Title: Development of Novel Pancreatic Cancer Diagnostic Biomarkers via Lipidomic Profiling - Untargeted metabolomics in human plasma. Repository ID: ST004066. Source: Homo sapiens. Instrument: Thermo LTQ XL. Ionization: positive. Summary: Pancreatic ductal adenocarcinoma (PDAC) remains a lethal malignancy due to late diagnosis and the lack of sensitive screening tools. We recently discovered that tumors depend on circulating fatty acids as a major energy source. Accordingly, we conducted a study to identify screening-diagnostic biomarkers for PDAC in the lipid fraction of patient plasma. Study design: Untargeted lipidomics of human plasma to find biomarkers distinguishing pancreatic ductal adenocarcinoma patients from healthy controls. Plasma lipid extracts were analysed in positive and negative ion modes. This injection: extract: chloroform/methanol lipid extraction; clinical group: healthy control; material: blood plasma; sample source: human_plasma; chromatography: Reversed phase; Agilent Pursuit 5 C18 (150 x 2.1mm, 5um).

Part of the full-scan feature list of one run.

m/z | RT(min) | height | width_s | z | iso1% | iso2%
224.185 | 1.55 | 1.6e6 | 2 | - | - | -
163.132 | 1.55 | 1.4e6 | 3 | - | - | -
359.203 | 1.58 | 2.1e6 | 4 | - | - | -
391.229 | 1.58 | 1.7e6 | 3 | - | - | -
145.017 | 1.63 | 1.0e6 | 8 | - | - | -
429.238 | 1.67 | 3.6e6 | 7 | - | - | -
121.122 | 1.74 | 4.9e7 | 63 | 1 | 7 | -
103.111 | 1.74 | 2.2e7 | 151 | - | - | -
399.243 | 1.77 | 1.8e6 | 14 | - | - | -
376.258 | 1.79 | 4.5e7 | 9 | 1 | 23 | -
393.285 | 1.79 | 2.8e7 | 13 | 1 | 21 | -
61.064 | 1.79 | 1.4e7 | 144 | - | - | -
398.240 | 1.79 | 9.7e6 | 16 | - | - | -
104.115 | 1.79 | 1.5e6 | 112 | - | - | -
79.075 | 1.80 | 4.6e6 | 115 | - | - | -
271.062 | 1.86 | 1.5e6 | 4 | - | - | -
285.078 | 1.94 | 1.1e6 | 4 | - | - | -
286.143 | 2.02 | 4.3e6 | 8 | - | - | -
205.074 | 2.10 | 2.1e6 | 79 | - | - | -
432.237 | 2.14 | 1.5e6 | 8 | - | - | -
316.248 | 2.15 | 7.9e5 | 4 | - | - | -
157.083 | 2.15 | 7.3e5 | 16 | - | - | -
145.017 | 2.17 | 1.4e6 | 65 | - | - | -
135.101 | 2.19 | 1.6e6 | 97 | - | - | -
189.097 | 2.19 | 6.8e5 | 3 | - | - | -
260.236 | 2.32 | 4.1e6 | 7 | - | - | -
157.083 | 2.40 | 7.4e5 | 11 | - | - | -
302.143 | 2.83 | 1.2e6 | 42 | - | - | -
288.289 | 2.85 | 2.7e6 | 10 | - | - | -
313.142 | 2.93 | 1.3e6 | 4 | - | - | -
259.190 | 2.96 | 2.0e7 | 7 | 1 | 15 | -
281.171 | 2.96 | 5.7e6 | 7 | - | - | -
276.216 | 2.96 | 1.9e6 | 6 | - | - | -
185.117 | 2.96 | 1.6e6 | 7 | - | - | -
205.085 | 3.01 | 5.8e6 | 52 | - | - | -
260.236 | 3.01 | 4.0e6 | 5 | - | - | -
393.310 | 3.13 | 2.4e7 | 6 | 1 | 24 | -
415.292 | 3.13 | 1.1e6 | 2 | - | - | -
288.289 | 3.14 | 1.7e6 | 7 | - | - | -
290.283 | 3.19 | 4.3e6 | 8 | - | - | -
